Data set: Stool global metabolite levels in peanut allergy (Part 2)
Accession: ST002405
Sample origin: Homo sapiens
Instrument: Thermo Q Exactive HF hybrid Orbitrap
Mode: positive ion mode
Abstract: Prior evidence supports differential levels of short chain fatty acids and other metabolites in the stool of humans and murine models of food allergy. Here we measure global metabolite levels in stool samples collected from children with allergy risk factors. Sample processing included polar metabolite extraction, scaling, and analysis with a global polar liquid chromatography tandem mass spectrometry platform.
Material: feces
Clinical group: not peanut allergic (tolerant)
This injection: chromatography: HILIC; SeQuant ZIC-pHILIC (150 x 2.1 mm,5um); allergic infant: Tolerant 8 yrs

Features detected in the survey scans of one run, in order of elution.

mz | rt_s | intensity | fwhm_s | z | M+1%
226.0721 | 328 | 2.2e5 | 15 | - | -
181.0721 | 328 | 2.1e5 | 15 | - | -
204.0869 | 328 | 1.7e5 | 36 | - | -
132.1023 | 328 | 1.7e5 | 38 | - | -
211.1081 | 329 | 2.6e5 | 19 | - | -
229.1181 | 329 | 2.3e5 | 37 | - | -
174.0765 | 329 | 2.2e5 | 23 | - | -
210.1127 | 329 | 2.1e5 | 25 | - | -
280.1192 | 329 | 2.0e5 | 18 | - | -
241.0889 | 329 | 1.4e5 | 24 | - | -
227.1229 | 329 | 1.3e5 | 17 | - | -
458.1379 | 329 | 1.3e5 | 38 | - | -
237.0868 | 330 | 7.1e5 | 33 | - | -
148.0972 | 330 | 7.0e5 | 25 | - | -
186.1129 | 330 | 6.5e5 | 34 | - | -
222.0798 | 330 | 5.2e5 | 12 | 1 | 12
227.1022 | 330 | 5.0e5 | 6 | - | -
174.0555 | 330 | 3.0e5 | 24 | - | -
216.1239 | 330 | 2.7e5 | 23 | - | -
224.1039 | 330 | 2.7e5 | 10 | - | -
138.0555 | 330 | 2.2e5 | 26 | - | -
217.1555 | 330 | 2.0e5 | 22 | - | -
181.0726 | 330 | 1.7e5 | 17 | - | -
193.0693 | 332 | 6.8e5 | 22 | - | -
124.0650 | 332 | 5.1e5 | 12 | - | -
199.0831 | 332 | 4.8e5 | 30 | - | -
242.1127 | 332 | 4.4e5 | 31 | - | -
199.1082 | 332 | 3.4e5 | 26 | - | -
150.0556 | 332 | 2.7e5 | 14 | - | -
165.0664 | 332 | 2.5e5 | 18 | - | -
214.0475 | 332 | 2.3e5 | 17 | - | -
187.1270 | 332 | 1.7e5 | 12 | - | -
213.0874 | 332 | 1.7e5 | 23 | - | -
157.0863 | 332 | 1.4e5 | 15 | - | -
308.1325 | 334 | 4.9e5 | 46 | - | -
243.1331 | 334 | 3.1e5 | 20 | - | -
130.0868 | 334 | 2.3e5 | 12 | - | -
150.0552 | 334 | 1.7e5 | 16 | - | -
279.1326 | 334 | 1.6e5 | 43 | - | -
534.2778 | 334 | 1.5e5 | 31 | - | -
145.0976 | 334 | 1.4e5 | 14 | - | -
458.2882 | 334 | 1.4e5 | 60 | - | -
249.1520 | 334 | 1.3e5 | 25 | - | -
216.0871 | 335 | 2.8e5 | 16 | - | -
167.0819 | 335 | 1.6e5 | 19 | - | -
206.0816 | 337 | 6.2e5 | 22 | 1 | 12
233.1503 | 337 | 5.8e5 | 17 | - | -
231.1350 | 337 | 2.9e5 | 22 | - | -
277.1099 | 337 | 2.8e5 | 28 | 1 | 25
453.1820 | 337 | 2.7e5 | 23 | 1 | 29
191.0920 | 337 | 2.6e5 | 7 | - | -
239.1383 | 337 | 2.5e5 | 45 | - | -
80.0634 | 337 | 2.3e5 | 18 | - | -
213.1242 | 337 | 2.1e5 | 11 | - | -
539.2348 | 337 | 2.0e5 | 46 | - | -
211.1085 | 337 | 2.0e5 | 13 | - | -
169.0975 | 337 | 1.7e5 | 22 | - | -
208.1009 | 337 | 1.7e5 | 29 | - | -
278.1222 | 337 | 1.6e5 | 38 | - | -
239.1037 | 337 | 1.4e5 | 45 | - | -
243.1347 | 338 | 3.4e5 | 28 | - | -
150.0918 | 338 | 2.1e5 | 20 | - | -
95.0608 | 338 | 1.8e5 | 19 | - | -
163.1332 | 338 | 1.6e5 | 21 | - | -
457.1298 | 339 | 5.9e5 | 68 | 1 | 24
126.0554 | 339 | 5.1e5 | 25 | - | -
197.0926 | 339 | 4.9e5 | 34 | - | -
377.1476 | 339 | 2.9e5 | 21 | - | -
204.0870 | 339 | 2.9e5 | 15 | - | -
95.0611 | 339 | 1.9e5 | 25 | - | -
132.1024 | 339 | 1.8e5 | 7 | - | -
239.1020 | 339 | 1.6e5 | 47 | - | -
228.1451 | 339 | 1.6e5 | 17 | - | -
223.1071 | 339 | 1.5e5 | 21 | - | -
458.2926 | 339 | 1.4e5 | 40 | - | -
128.0822 | 339 | 1.4e5 | 7 | - | -
235.1806 | 340 | 6.9e5 | 41 | - | -
190.1441 | 340 | 6.5e5 | 28 | - | -
256.1170 | 340 | 5.6e5 | 19 | - | -
217.1190 | 340 | 2.6e5 | 25 | - | -
198.0767 | 340 | 2.5e5 | 21 | - | -
166.0867 | 340 | 1.8e5 | 42 | - | -
255.1324 | 340 | 1.8e5 | 17 | - | -
221.0959 | 340 | 1.6e5 | 32 | - | -
269.1619 | 340 | 1.6e5 | 28 | - | -
234.1342 | 342 | 4.4e5 | 37 | - | -
152.0346 | 342 | 2.8e5 | 14 | - | -
238.0698 | 342 | 2.0e5 | 17 | - | -
276.1431 | 342 | 1.9e5 | 55 | - | -
146.9808 | 342 | 1.4e5 | 23 | - | -
290.1705 | 342 | 1.4e5 | 31 | - | -
178.0897 | 343 | 1.8e5 | 7 | - | -
254.1034 | 345 | 2.8e5 | 46 | - | -
269.1596 | 345 | 1.7e5 | 31 | - | -
228.1431 | 345 | 1.7e5 | 19 | - | -
233.1010 | 345 | 1.6e5 | 19 | - | -
181.0978 | 345 | 1.6e5 | 33 | - | -
224.0922 | 346 | 7.5e5 | 32 | 1 | 12
457.1336 | 346 | 6.8e5 | 49 | - | -
256.1179 | 346 | 6.2e5 | 43 | 1 | 14
